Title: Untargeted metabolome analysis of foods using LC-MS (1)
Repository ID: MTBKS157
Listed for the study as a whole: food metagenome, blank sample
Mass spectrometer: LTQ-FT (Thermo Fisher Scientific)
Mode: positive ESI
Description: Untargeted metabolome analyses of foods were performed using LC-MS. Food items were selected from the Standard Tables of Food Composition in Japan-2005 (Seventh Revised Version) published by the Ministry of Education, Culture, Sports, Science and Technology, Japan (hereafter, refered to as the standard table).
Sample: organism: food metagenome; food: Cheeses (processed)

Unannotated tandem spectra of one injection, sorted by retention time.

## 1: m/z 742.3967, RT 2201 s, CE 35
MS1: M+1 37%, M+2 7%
Dominant (over 30%): m/z 496.2899,497.2999,498.3043,596.4581,597.4732,645.4581
Intermediate (10 to 30%): m/z 284.2062,397.2928,398.2452,399.1915,469.3159,569.4638,595.3350,726.4908

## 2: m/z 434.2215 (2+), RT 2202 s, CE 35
Dominant (over 30%): m/z 263.1248,605.4044,606.3989
Intermediate (10 to 30%): m/z 321.3315,361.0124,411.4028,425.5841
Minor (up to 10%): m/z 264.2224,312.9267,450.3936,468.2180,577.5756,607.4240,720.5123

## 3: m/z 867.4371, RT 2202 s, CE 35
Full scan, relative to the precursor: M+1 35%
Dominant (over 30%): m/z 605.3541
Intermediate (10 to 30%): m/z 577.4276
Minor (up to 10%): m/z 364.2188,382.3369,450.3477,492.3303,587.4201,641.4922,702.4705,849.5579

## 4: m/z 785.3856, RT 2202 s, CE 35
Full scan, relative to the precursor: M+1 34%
Dominant (over 30%): m/z 710.3812
Intermediate (10 to 30%): m/z 417.3304,597.4826
Minor (up to 10%): m/z 425.1250,453.1326,482.4241,484.2691,682.4930,692.4030

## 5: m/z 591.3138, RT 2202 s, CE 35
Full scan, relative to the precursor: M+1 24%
Dominant (over 30%): m/z 407.2496
Minor (up to 10%): m/z 226.1512,573.3624

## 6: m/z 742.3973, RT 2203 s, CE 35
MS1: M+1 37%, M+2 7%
Dominant (over 30%): m/z 496.2729,497.3490,596.3599,597.4764
Intermediate (10 to 30%): m/z 397.2139,398.2931,469.3313,479.3271,498.3433,568.3766,578.4140,595.3575,644.3784,725.3919

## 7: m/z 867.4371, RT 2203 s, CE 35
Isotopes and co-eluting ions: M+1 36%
Dominant (over 30%): m/z 605.4016
Intermediate (10 to 30%): m/z 577.4960
Minor (up to 10%): m/z 382.3206,450.3723,492.3867,587.4523,641.4693,702.5037,849.4707

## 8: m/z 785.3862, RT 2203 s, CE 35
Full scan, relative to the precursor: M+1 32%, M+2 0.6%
Dominant (over 30%): m/z 710.4257
Intermediate (10 to 30%): m/z 417.3023,597.3439
Minor (up to 10%): m/z 371.2530,425.2399,453.1838,482.2657,484.4105,682.4259,692.4706,767.5203

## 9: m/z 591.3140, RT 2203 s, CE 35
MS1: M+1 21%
Dominant (over 30%): m/z 407.2483
Minor (up to 10%): m/z 226.1718,573.3584

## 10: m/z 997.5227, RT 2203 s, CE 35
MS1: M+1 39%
Dominant (over 30%): m/z 569.3431,656.3918,865.4739
Intermediate (10 to 30%): m/z 847.5325,979.5103
Minor (up to 10%): m/z 437.3334,524.4233,552.3091,732.3174,734.4606,752.5300,760.4132,785.3086,980.4854

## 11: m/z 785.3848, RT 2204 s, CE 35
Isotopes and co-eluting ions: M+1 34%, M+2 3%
Dominant (over 30%): m/z 710.3903
Intermediate (10 to 30%): m/z 417.2974,597.4257
Minor (up to 10%): m/z 453.2447,682.5062,692.4422,767.4340

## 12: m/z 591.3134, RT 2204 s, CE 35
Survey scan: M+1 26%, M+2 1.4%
Dominant (over 30%): m/z 407.2330
Minor (up to 10%): m/z 226.1187,573.3167

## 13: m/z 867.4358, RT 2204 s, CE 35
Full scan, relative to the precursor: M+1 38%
Dominant (over 30%): m/z 605.3622,606.4008
Intermediate (10 to 30%): m/z 577.4596
Minor (up to 10%): m/z 382.3074,450.3376,492.2838,578.5405,641.4774,702.4349,849.4925,850.4344

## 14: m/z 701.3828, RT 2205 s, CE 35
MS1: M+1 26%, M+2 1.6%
Dominant (over 30%): m/z 456.2250,553.2658,570.2775,666.3380,667.3613,683.4179,684.3741
Intermediate (10 to 30%): m/z 489.3446,536.1725,649.2098
Minor (up to 10%): m/z 439.2985,472.2698,571.1924,656.4739

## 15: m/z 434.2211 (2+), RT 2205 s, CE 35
Dominant (over 30%): m/z 263.1472,605.3868,606.4160
Intermediate (10 to 30%): m/z 264.1469,321.5694,361.1865,411.9441,425.7683,607.4521
Minor (up to 10%): m/z 426.3982,577.6310,578.5175,588.5177,721.5723

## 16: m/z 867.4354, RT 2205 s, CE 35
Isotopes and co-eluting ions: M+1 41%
Dominant (over 30%): m/z 605.3953
Intermediate (10 to 30%): m/z 577.4529,606.4809
Minor (up to 10%): m/z 364.3426,382.3037,450.3505,492.3105,578.4844,641.4476,702.4919,849.4982,850.6205

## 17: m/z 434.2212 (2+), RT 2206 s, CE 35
Dominant (over 30%): m/z 263.1594,605.3953,606.3931
Intermediate (10 to 30%): m/z 264.2148,321.5116,361.2220,411.8438,425.6784,426.3303,607.3851
Minor (up to 10%): m/z 313.1168,400.2583,450.4215,578.4614

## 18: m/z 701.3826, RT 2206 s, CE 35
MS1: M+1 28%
Dominant (over 30%): m/z 456.2416,553.2471,570.2708,667.4035,683.4238,684.3608
Intermediate (10 to 30%): m/z 489.2753,536.3268,649.1479,666.3779
Minor (up to 10%): m/z 439.1751,508.2338,571.4023,656.4673

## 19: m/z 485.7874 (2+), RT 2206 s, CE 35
Dominant (over 30%): m/z 758.4645
Intermediate (10 to 30%): m/z 213.0339,759.5769
Minor (up to 10%): m/z 185.0959,288.3330,379.8851,436.4987,477.5950,515.4684,644.5104,666.3382,779.3629,796.4437,871.6357

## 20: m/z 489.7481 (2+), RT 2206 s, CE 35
Dominant (over 30%): m/z 382.7697
Intermediate (10 to 30%): m/z 764.4854
Minor (up to 10%): m/z 214.9753,383.4148,480.7090

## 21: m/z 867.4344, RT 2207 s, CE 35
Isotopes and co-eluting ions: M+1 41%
Dominant (over 30%): m/z 605.4073
Intermediate (10 to 30%): m/z 577.4196,606.3837
Minor (up to 10%): m/z 450.3328,492.2971,578.5279,641.4482,702.4498,849.5153,850.5639

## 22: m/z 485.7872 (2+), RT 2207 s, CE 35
Dominant (over 30%): m/z 758.5045
Intermediate (10 to 30%): m/z 213.1089,477.2205,759.4898
Minor (up to 10%): m/z 185.0311,288.2638,379.7735,468.4963,515.4571,644.5456,666.3355,779.3947,796.4312,871.6558

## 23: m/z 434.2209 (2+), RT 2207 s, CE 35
Dominant (over 30%): m/z 263.1306,605.4185,606.4106
Intermediate (10 to 30%): m/z 264.1182,321.6008,361.2585,411.7284,425.7959,426.5390,607.4722
Minor (up to 10%): m/z 313.1399,514.1409,577.4250,578.5138

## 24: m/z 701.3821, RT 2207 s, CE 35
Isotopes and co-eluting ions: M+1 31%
Dominant (over 30%): m/z 456.2289,553.3011,570.3334,666.2858,667.3713,683.3729,684.3603
Intermediate (10 to 30%): m/z 472.2386,489.3092,536.3129,571.3410,649.3353,656.5342
Minor (up to 10%): m/z 639.3868

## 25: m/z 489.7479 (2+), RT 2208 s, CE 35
Dominant (over 30%): m/z 382.7987
Intermediate (10 to 30%): m/z 764.4764
Minor (up to 10%): m/z 215.1062,480.8656

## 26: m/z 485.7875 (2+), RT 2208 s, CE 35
Dominant (over 30%): m/z 758.5417
Intermediate (10 to 30%): m/z 213.0132,477.1865,759.5065
Minor (up to 10%): m/z 185.0343,288.2205,379.8208,468.6142,515.4283,644.4661,666.3425,683.3788,741.6241,779.4119

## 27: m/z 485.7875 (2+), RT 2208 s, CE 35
Dominant (over 30%): m/z 758.5008,759.5411
Intermediate (10 to 30%): m/z 213.0477,477.2392,644.5067
Minor (up to 10%): m/z 185.0655,288.3472,379.9454,436.5565,468.5817,515.4730,666.3450,760.6487,779.4440

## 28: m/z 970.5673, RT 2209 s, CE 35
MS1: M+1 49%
Dominant (over 30%): m/z 515.4585,952.6057,953.6485
Intermediate (10 to 30%): m/z 498.5534,553.1577,621.2636,638.3741,649.4515,666.3898,683.4210,741.5607,762.4213,779.5287,935.4957

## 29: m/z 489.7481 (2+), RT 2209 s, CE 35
Dominant (over 30%): m/z 382.8188
Intermediate (10 to 30%): m/z 764.4825
Minor (up to 10%): m/z 215.0327,480.7331

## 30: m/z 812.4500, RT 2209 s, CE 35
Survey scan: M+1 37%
Dominant (over 30%): m/z 567.4217,680.4026,795.4563
Intermediate (10 to 30%): m/z 454.2646,468.3083,539.3514,652.4471,663.4006,794.7211
Minor (up to 10%): m/z 355.2170,549.3469,550.2826,635.4690,662.4659

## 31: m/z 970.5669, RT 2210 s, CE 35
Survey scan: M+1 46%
Dominant (over 30%): m/z 515.4078,952.7671,953.6159
Intermediate (10 to 30%): m/z 498.4393,570.3535,644.5353,649.3696,666.4520,683.5685,741.4637,762.4244,779.5046,796.5833,935.6637

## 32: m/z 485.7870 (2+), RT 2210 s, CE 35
Dominant (over 30%): m/z 758.5200,759.5285
Intermediate (10 to 30%): m/z 213.0280,477.2307,644.5085
Minor (up to 10%): m/z 185.0028,288.2267,380.3289,477.9450,515.4061,666.4189,683.4919,760.6443,779.4775

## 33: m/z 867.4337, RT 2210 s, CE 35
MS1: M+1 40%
Dominant (over 30%): m/z 605.3848,606.3975
Intermediate (10 to 30%): m/z 577.4756,578.4361,607.4802
Minor (up to 10%): m/z 450.3860,451.3402,493.3792,579.4234,588.4465,642.4586,850.5012

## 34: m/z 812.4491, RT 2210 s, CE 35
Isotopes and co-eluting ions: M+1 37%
Dominant (over 30%): m/z 567.4105,680.4351,795.4317
Intermediate (10 to 30%): m/z 454.2632,468.2828,539.4256,652.5488,663.4079,794.5992
Minor (up to 10%): m/z 355.2668,549.3537,550.3098,662.5501,699.5058

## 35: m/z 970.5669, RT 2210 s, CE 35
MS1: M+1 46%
Dominant (over 30%): m/z 515.4448,952.6523,953.6384,954.6103
Intermediate (10 to 30%): m/z 498.4854,516.5200,553.2681,666.4409,683.4416,741.4781,762.4102,779.3899,935.5809,936.6066

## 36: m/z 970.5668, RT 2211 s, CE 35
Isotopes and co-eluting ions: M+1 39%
Dominant (over 30%): m/z 515.4349,952.6404,953.6011
Intermediate (10 to 30%): m/z 498.4374,621.3276,649.3051,666.4549,683.5366,741.5535,758.5505,762.5864,779.5310,935.5737,936.5473

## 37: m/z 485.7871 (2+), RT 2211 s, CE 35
Dominant (over 30%): m/z 758.4772,759.5143
Intermediate (10 to 30%): m/z 213.0148
Minor (up to 10%): m/z 185.1223,288.2816,379.7583,436.4486,477.2762,477.8869,515.4979,644.4462,683.4272,760.5454,779.3581

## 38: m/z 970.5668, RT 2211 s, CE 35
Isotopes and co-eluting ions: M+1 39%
Dominant (over 30%): m/z 515.4681,952.7661,953.6360,954.7138
Intermediate (10 to 30%): m/z 498.4449,508.2103,553.2375,649.3494,666.4483,683.4672,741.4780,779.4049,935.5834,936.6034

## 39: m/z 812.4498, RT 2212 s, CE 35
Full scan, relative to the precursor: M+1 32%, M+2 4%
Dominant (over 30%): m/z 567.3726,680.4095,795.4798
Intermediate (10 to 30%): m/z 355.3072,454.2762,468.2810,539.5286,652.4744,662.4625,794.6887
Minor (up to 10%): m/z 549.3508,550.4033,663.4061,699.4708

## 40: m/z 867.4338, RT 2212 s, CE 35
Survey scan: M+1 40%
Dominant (over 30%): m/z 605.3937,606.3796
Intermediate (10 to 30%): m/z 578.4257,607.5016,850.4520
Minor (up to 10%): m/z 382.3253,450.3415,451.3178,493.3258,577.3904,579.5251,588.4902,642.4471,703.4280

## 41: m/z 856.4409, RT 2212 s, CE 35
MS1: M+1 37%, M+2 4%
Dominant (over 30%): m/z 643.3861
Intermediate (10 to 30%): m/z 610.3272,709.3917
Minor (up to 10%): m/z 397.2764,496.3377,692.3237

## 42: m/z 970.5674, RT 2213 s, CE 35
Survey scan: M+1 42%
Dominant (over 30%): m/z 515.4551,952.6336,953.6603,954.7370
Intermediate (10 to 30%): m/z 508.3148,516.5432,553.2005,638.3149,666.3683,683.3534,741.5419,762.4561,779.3995,936.6174

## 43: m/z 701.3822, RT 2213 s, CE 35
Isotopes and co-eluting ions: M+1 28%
Dominant (over 30%): m/z 570.2858,666.3007,667.3539,683.5010,684.4172,685.3837
Intermediate (10 to 30%): m/z 456.2119,489.2685,536.2665,553.3139,554.3168,571.3168,649.1917,668.3094

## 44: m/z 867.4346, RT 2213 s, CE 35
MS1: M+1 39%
Dominant (over 30%): m/z 605.4670,606.4518
Intermediate (10 to 30%): m/z 578.4005,607.4726,850.4844
Minor (up to 10%): m/z 450.3347,451.3670,492.3599,493.3405,577.4521,579.4774,642.5034,703.5064,851.5127

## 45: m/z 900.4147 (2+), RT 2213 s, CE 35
Dominant (over 30%): m/z 867.5753,933.3503
Intermediate (10 to 30%): m/z 852.6003
Minor (up to 10%): m/z 571.6192,672.5227,802.3445,813.4274,814.1274,857.4940,883.6067,884.7141,1013.4958,1336.3346,1765.6682

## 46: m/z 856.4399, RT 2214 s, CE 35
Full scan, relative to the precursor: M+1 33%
Dominant (over 30%): m/z 643.3483
Intermediate (10 to 30%): m/z 610.3758,709.4183
Minor (up to 10%): m/z 496.2943,692.4265

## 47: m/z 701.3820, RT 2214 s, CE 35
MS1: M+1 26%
Dominant (over 30%): m/z 456.2073,553.2885,570.2560,666.2795,667.3249,683.5086,684.3889,685.3770
Intermediate (10 to 30%): m/z 489.2795,536.2242,554.2613,571.3361,649.3152,668.3761

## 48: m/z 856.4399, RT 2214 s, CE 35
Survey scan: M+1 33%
Dominant (over 30%): m/z 643.3966,644.3649
Intermediate (10 to 30%): m/z 610.3490,709.4453
Minor (up to 10%): m/z 397.2253,496.3186,611.4725,692.2370,710.4641

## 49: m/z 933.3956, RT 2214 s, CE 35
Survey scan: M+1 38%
Dominant (over 30%): m/z 654.3979,817.4025,835.4634,915.3721
Intermediate (10 to 30%): m/z 553.3371,636.4031,651.3455,734.3183,752.3248
Minor (up to 10%): m/z 522.1888,609.2523,689.2852,707.1799,799.4703

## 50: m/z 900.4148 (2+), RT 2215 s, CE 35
Dominant (over 30%): m/z 669.6389,670.4826,671.4461,812.9464
Intermediate (10 to 30%): m/z 341.5400,550.6557,651.8912,668.6223,814.0606,1085.3916,1166.8392,1755.8287
Minor (up to 10%): m/z 340.1824,945.9334

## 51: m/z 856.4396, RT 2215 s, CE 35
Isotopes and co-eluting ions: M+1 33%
Dominant (over 30%): m/z 643.3646
Intermediate (10 to 30%): m/z 610.4382,709.4378
Minor (up to 10%): m/z 397.2019,496.3346,593.2155,692.3914

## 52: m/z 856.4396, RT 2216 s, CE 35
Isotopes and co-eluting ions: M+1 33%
Dominant (over 30%): m/z 643.4003
Intermediate (10 to 30%): m/z 610.3978,644.3901,709.4085
Minor (up to 10%): m/z 496.3063,593.2567,692.3890,710.4743

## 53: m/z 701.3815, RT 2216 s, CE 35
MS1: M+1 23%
Dominant (over 30%): m/z 456.2339,553.2983,570.2946,666.3223,667.3061,683.5905,684.4307,685.3730
Intermediate (10 to 30%): m/z 457.3363,489.2263,536.2237,571.3077,649.2988,668.3975

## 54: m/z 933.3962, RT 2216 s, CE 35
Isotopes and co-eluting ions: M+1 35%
Dominant (over 30%): m/z 654.5046,817.4468,835.4345,915.3714
Intermediate (10 to 30%): m/z 553.3583,636.4157,651.3611,734.2652,752.2891
Minor (up to 10%): m/z 424.1597,609.3202,689.2990,799.4435,916.3220

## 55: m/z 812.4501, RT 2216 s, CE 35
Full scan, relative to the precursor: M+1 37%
Dominant (over 30%): m/z 567.3536,680.4029,681.4343,795.3264
Intermediate (10 to 30%): m/z 355.1997,454.2888,539.4370,568.3618,652.4796,663.4138,796.4481
Minor (up to 10%): m/z 468.2958,549.3420,662.4445

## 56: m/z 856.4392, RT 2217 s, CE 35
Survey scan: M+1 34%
Dominant (over 30%): m/z 643.3943
Intermediate (10 to 30%): m/z 610.4138,644.4105,709.4183
Minor (up to 10%): m/z 496.2896,593.2653,692.3331,710.4400

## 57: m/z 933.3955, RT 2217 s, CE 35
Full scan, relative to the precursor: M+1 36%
Dominant (over 30%): m/z 654.3777,817.4628,835.4362,915.3718
Intermediate (10 to 30%): m/z 553.3531,636.3970,651.3441,734.2601,752.3734
Minor (up to 10%): m/z 609.2900,689.4132,707.0997,897.3232,916.4177

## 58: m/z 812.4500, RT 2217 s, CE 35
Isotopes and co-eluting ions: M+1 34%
Dominant (over 30%): m/z 567.3394,680.3914,681.4012,795.4761
Intermediate (10 to 30%): m/z 355.2048,568.3462,652.4726,663.3777,794.6843,796.5579
Minor (up to 10%): m/z 454.3340,468.2536,539.3874,662.3745

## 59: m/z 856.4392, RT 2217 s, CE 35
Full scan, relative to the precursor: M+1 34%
Dominant (over 30%): m/z 643.4186,644.3665
Intermediate (10 to 30%): m/z 611.3924,645.4455,710.4688
Minor (up to 10%): m/z 497.3682,610.4297,612.4111,693.4169,709.6298,711.4888

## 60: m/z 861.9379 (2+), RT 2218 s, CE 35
Dominant (over 30%): m/z 646.4865,647.4543,648.4583,686.1735,696.5627,712.4059,713.4340,714.4592,740.3898,843.4834,1153.8579
Intermediate (10 to 30%): m/z 613.8283,615.3613,812.5373

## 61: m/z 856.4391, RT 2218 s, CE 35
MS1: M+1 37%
Dominant (over 30%): m/z 643.3857,644.4056
Intermediate (10 to 30%): m/z 645.4232,710.4545
Minor (up to 10%): m/z 497.3600,610.3466,611.3820,693.3530,709.6113,711.4063

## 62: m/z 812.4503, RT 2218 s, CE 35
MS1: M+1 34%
Dominant (over 30%): m/z 567.3483,680.4327,681.4460,795.4810
Intermediate (10 to 30%): m/z 355.2798,454.2457,539.4424,568.3809,652.5059,663.4903,794.7225,796.4538
Minor (up to 10%): m/z 468.3108,662.5381

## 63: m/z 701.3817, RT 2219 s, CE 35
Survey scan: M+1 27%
Dominant (over 30%): m/z 457.2851,554.2307,571.3289,572.3165,667.2807,668.3456,669.2804,684.4761,685.4337,686.3771
Intermediate (10 to 30%): m/z 490.3069,555.2814,570.2840,650.2757

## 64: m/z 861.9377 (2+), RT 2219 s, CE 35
Dominant (over 30%): m/z 646.4711,647.4896,648.4218,714.4897,740.5446,811.6254,843.4022
Intermediate (10 to 30%): m/z 645.3071,694.3937,713.3242,730.4596,739.9177,844.4085,1480.1583

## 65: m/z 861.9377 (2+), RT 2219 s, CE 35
Dominant (over 30%): m/z 648.3176,741.0350,844.6483,847.1398
Intermediate (10 to 30%): m/z 686.6942,687.5489,714.4548,748.6979,774.5668,800.5512,813.5773,845.6935,1134.8925,1184.8455

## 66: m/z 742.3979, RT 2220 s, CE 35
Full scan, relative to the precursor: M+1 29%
Dominant (over 30%): m/z 397.2188,496.2859,595.4283
Intermediate (10 to 30%): m/z 284.1671,383.3014,468.3895,478.2675,567.4738,577.4462,643.3548,724.4592
Minor (up to 10%): m/z 365.2042,369.3201,464.1910

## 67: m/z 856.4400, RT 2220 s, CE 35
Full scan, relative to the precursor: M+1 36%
Dominant (over 30%): m/z 643.3763,644.3998,645.3959
Intermediate (10 to 30%): m/z 611.3948,710.4728
Minor (up to 10%): m/z 497.3167,594.2872,610.4838,612.4505,693.3735,709.6291,711.3949

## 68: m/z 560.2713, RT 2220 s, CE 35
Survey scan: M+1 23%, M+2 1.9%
Dominant (over 30%): m/z 245.1334,392.1943
Intermediate (10 to 30%): m/z 316.1684,393.2669,411.0660,542.3592
Minor (up to 10%): m/z 352.2078,413.2300,489.2662,524.2474

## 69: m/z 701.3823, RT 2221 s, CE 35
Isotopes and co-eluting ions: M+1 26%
Dominant (over 30%): m/z 571.3715,667.5222,668.3454,684.3943,685.3981
Intermediate (10 to 30%): m/z 456.2566,457.2690,490.2682,553.3442,554.2593,570.5185,572.3488,669.4530,686.3889

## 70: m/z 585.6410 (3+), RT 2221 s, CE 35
Dominant (over 30%): m/z 573.9771,769.1511
Intermediate (10 to 30%): m/z 453.0852,542.1396,568.1219,812.6115
Minor (up to 10%): m/z 454.3021,530.1566,536.0776,705.0220,760.1668,794.7298,803.5152

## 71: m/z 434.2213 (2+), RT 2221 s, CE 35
Dominant (over 30%): m/z 263.1241,605.3693
Intermediate (10 to 30%): m/z 360.8954,411.4736,425.4997,606.4873
Minor (up to 10%): m/z 264.1283,321.2314,382.3321,450.3287,468.3962,513.2772,577.5024,720.4705

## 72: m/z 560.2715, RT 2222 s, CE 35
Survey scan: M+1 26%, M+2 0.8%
Dominant (over 30%): m/z 245.1001,392.2535
Intermediate (10 to 30%): m/z 316.2286,411.0866,542.3322
Minor (up to 10%): m/z 393.2855,413.3456,489.3291,524.1682

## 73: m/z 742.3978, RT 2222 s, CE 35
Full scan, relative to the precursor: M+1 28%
Dominant (over 30%): m/z 397.1917,496.2537,595.3691
Intermediate (10 to 30%): m/z 284.0699,383.3561,468.4296,478.3690,567.3731,577.3572,643.3878,724.4165
Minor (up to 10%): m/z 365.2713,369.2826,464.3810

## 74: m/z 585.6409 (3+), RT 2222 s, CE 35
Dominant (over 30%): m/z 573.9905,768.9910
Intermediate (10 to 30%): m/z 453.1538,542.0853,568.2231,760.0716,812.5607
Minor (up to 10%): m/z 454.2409,507.1223,530.1591,536.0721,567.4896,705.1426,803.4737

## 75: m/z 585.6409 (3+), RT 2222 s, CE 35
Dominant (over 30%): m/z 574.0864,769.1860
Intermediate (10 to 30%): m/z 453.1440,536.3405,542.1876,568.2521,812.6945
Minor (up to 10%): m/z 454.3080,507.1110,564.8134,567.4014,654.4160,760.2382,803.6771

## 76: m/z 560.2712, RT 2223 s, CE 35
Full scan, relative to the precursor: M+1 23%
Dominant (over 30%): m/z 245.1067,392.2209
Intermediate (10 to 30%): m/z 316.1621,542.3410
Minor (up to 10%): m/z 393.1924,411.1493,413.3145,489.2156

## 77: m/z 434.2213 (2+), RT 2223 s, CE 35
Dominant (over 30%): m/z 263.0933,605.3751
Intermediate (10 to 30%): m/z 321.4008,360.9608,411.2967,425.4740,606.4130
Minor (up to 10%): m/z 264.1600,312.6541,351.9275,400.0890,450.3614,513.3367,577.5156

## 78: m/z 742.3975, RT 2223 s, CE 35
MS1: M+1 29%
Dominant (over 30%): m/z 397.2725,496.3902,567.4524,595.4200
Intermediate (10 to 30%): m/z 284.2066,383.2737,468.3138,478.3141,577.4630,643.4494,724.4581
Minor (up to 10%): m/z 365.2089,450.2654,464.2115

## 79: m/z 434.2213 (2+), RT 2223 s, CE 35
Dominant (over 30%): m/z 263.1194,605.4114
Intermediate (10 to 30%): m/z 321.2086,360.9943,411.3690,425.5377,606.3881
Minor (up to 10%): m/z 264.1188,321.8837,412.0814,450.3441,577.4517,607.4902,720.5548

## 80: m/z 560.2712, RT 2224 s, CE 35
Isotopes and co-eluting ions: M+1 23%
Dominant (over 30%): m/z 245.1151,392.2081
Intermediate (10 to 30%): m/z 316.1849,393.2474,542.2759
Minor (up to 10%): m/z 246.2070,317.2217,411.1261,413.2186,489.2872,543.2322

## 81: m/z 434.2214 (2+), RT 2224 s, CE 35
Dominant (over 30%): m/z 263.1251,605.4138
Intermediate (10 to 30%): m/z 321.3886,360.9337,411.3259,425.4677,606.5069
Minor (up to 10%): m/z 264.1751,312.7435,411.9453,450.4352,468.3112,577.5025,720.5538

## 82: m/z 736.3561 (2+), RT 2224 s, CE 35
Dominant (over 30%): m/z 1209.6224,1210.6976
Intermediate (10 to 30%): m/z 263.1086,564.0400,605.5532,621.5430,641.4194,727.6408,831.3389,1072.5867
Minor (up to 10%): m/z 596.4216,642.5424,662.9346,756.4697

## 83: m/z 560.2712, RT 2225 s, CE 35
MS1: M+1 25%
Dominant (over 30%): m/z 245.0927,392.2126
Intermediate (10 to 30%): m/z 316.1044,393.2294
Minor (up to 10%): m/z 246.0965,317.3019,413.1968,489.2415,542.2817

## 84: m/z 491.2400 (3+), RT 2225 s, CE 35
Dominant (over 30%): m/z 621.6077
Minor (up to 10%): m/z 230.9982,263.1161,479.5172,564.1525,591.5518,596.5873,605.5765,686.1811,979.5317

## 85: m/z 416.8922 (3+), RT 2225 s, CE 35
Dominant (over 30%): m/z 393.4517,541.0703,589.6188
Intermediate (10 to 30%): m/z 361.0695,467.5634
Minor (up to 10%): m/z 354.3043,461.4507,542.2466,561.1872,608.5211,641.3829

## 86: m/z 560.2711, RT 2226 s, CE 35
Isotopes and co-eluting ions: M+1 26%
Dominant (over 30%): m/z 245.0979,392.1993
Intermediate (10 to 30%): m/z 316.1807,393.2201
Minor (up to 10%): m/z 246.1791,317.2932,413.3946,489.2381,542.2966,543.4224

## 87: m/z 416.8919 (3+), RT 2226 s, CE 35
Dominant (over 30%): m/z 393.4668,541.0714,589.5948
Intermediate (10 to 30%): m/z 361.2133,467.5344
Minor (up to 10%): m/z 354.3717,461.4305,542.2681,641.3363

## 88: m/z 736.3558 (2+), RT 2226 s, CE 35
Dominant (over 30%): m/z 1209.6729,1210.6624
Intermediate (10 to 30%): m/z 263.1888,564.1590,605.6130,621.4855,641.4293,1072.6233
Minor (up to 10%): m/z 591.2873,727.4305,756.4817,831.3665,867.6596,1073.7313

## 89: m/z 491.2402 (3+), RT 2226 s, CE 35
Dominant (over 30%): m/z 621.6191
Minor (up to 10%): m/z 231.0508,263.1264,479.6253,564.1190,605.5866,686.1467

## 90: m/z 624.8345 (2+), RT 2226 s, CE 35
Dominant (over 30%): m/z 541.0792,616.0980,933.5740,934.6015
Intermediate (10 to 30%): m/z 467.5343,532.1057,589.5740,1080.5665,1081.7202
Minor (up to 10%): m/z 316.2006,608.5350,707.4529,915.5349,916.5883

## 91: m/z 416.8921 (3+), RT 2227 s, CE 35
Dominant (over 30%): m/z 393.4597,541.0402
Intermediate (10 to 30%): m/z 361.0694,467.5241,589.5881
Minor (up to 10%): m/z 168.9297,304.6858,354.2926,542.1095,641.4717
